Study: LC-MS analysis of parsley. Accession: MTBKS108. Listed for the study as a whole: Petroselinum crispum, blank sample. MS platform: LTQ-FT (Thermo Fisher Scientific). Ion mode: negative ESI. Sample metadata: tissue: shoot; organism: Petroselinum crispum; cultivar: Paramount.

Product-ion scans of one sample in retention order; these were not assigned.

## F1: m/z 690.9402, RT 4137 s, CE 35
No.	Ion m/z	int
1	363.2945	321
2	379.1040	363
3	437.3282	540
4	464.3624	317
5	500.5581	419
6	515.2388	443
7	522.3937	502
8	532.9881	354
9	553.3035	444
10	606.2750	625
11	617.3897	537
12	622.5439	417
13	637.5625	431
14	647.2547	671
15	658.2387	608
16	659.0193	707
17	672.9576	1000
18	673.8076	437

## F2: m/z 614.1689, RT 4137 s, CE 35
No.	Ion m/z	int
1	211.2003	64
2	295.2697	28
3	317.2320	24
4	349.3518	71
5	359.3878	38
6	447.0654	71
7	449.4979	34
8	452.0615	23
9	527.1969	40
10	551.3044	24
11	567.4272	40
12	569.3213	23
13	577.0438	55
14	578.1757	34
15	585.3289	33
16	595.4801	1000
17	596.3386	299
18	597.5599	55

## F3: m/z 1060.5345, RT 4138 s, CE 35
No.	Ion m/z	int
1	306.2716	309
2	731.1306	130
3	764.3726	104
4	787.1722	51
5	869.7142	191
6	931.3904	321
7	964.9930	54
8	977.9153	27
9	1013.3833	43
10	1014.4789	37
11	1016.8552	98
12	1024.5920	150
13	1028.3430	152
14	1031.4478	48
15	1042.0356	492
16	1042.6537	1000
17	1043.7444	129

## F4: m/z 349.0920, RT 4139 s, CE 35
No.	Ion m/z	int
1	200.9949	1000
2	245.0669	30
3	258.8165	21
4	273.1620	33
5	277.2414	41
6	279.1402	34
7	281.0655	60
8	285.1524	91
9	303.0847	107
10	305.1811	156
11	312.9900	154
12	314.1386	62
13	330.2907	213
14	331.1854	213

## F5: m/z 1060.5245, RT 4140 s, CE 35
No.	Ion m/z	int
1	306.2685	539
2	382.0312	128
3	388.9655	285
4	480.2185	293
5	666.8903	179
6	838.2494	350
7	886.2504	157
8	896.0615	348
9	931.4302	1000
10	998.4285	411
11	1013.3715	243
12	1014.6292	498
13	1024.8079	271
14	1042.5442	949
15	1044.7700	364

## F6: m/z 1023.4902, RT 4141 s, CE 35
No.	Ion m/z	int
1	559.3577	77
2	699.2971	119
3	700.4772	123
4	758.5081	226
5	817.3119	290
6	961.4517	229
7	963.1250	1000
8	979.5822	570

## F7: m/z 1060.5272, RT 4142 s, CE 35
No.	Ion m/z	int
1	306.2761	1000
2	401.4234	73
3	752.3316	73
4	816.3309	78
5	869.5100	201
6	885.6389	66
7	899.5500	90
8	969.3600	292
9	977.0178	196
10	989.5991	87
11	998.9084	221
12	999.5214	914
13	1007.7732	80
14	1016.6473	311
15	1025.6519	82
16	1039.2720	303
17	1042.1232	144
18	1043.5601	586

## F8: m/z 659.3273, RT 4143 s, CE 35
No.	Ion m/z	int
1	365.2429	125
2	389.2028	118
3	497.5559	110
4	516.6528	188
5	523.7919	332
6	536.1065	302
7	551.1198	110
8	565.5540	264
9	574.9781	207
10	583.4403	485
11	597.2280	305
12	613.3584	357
13	615.3508	307
14	616.5402	100
15	617.5373	319
16	627.1934	1000
17	628.8671	334
18	641.4305	882

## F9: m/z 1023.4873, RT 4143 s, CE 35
No.	Ion m/z	int
1	476.5211	210
2	551.6764	231
3	716.5247	1000
4	743.1050	408
5	749.4219	333
6	767.6772	596
7	865.5184	616
8	894.5763	837
9	911.9369	283
10	922.1954	601
11	927.1573	657
12	929.5939	414
13	977.7716	711
14	980.7205	416
15	987.2603	196
16	1001.6254	112
17	1003.7935	988

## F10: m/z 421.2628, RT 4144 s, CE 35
No.	Ion m/z	int
1	143.0661	73
2	153.0567	131
3	184.8282	74
4	243.0993	52
5	313.2935	51
6	325.3367	488
7	327.0760	50
8	339.3698	97
9	341.2256	66
10	343.3066	67
11	357.3898	1000
12	361.3254	62
13	374.7404	100
14	375.3539	374
15	377.1622	187
16	387.2703	77
17	402.9049	66
18	405.2952	95

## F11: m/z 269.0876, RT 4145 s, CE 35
No.	Ion m/z	int
1	148.9668	38
2	181.2258	22
3	201.0088	48
4	209.1944	23
5	223.1134	1000
6	225.0073	257
7	227.1387	61
8	227.9023	24
9	251.0961	184

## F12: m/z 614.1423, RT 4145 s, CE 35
No.	Ion m/z	int
1	211.0663	45
2	359.2225	36
3	401.3535	70
4	447.3669	28
5	450.4412	36
6	569.3908	41
7	595.4076	1000
8	596.3863	167
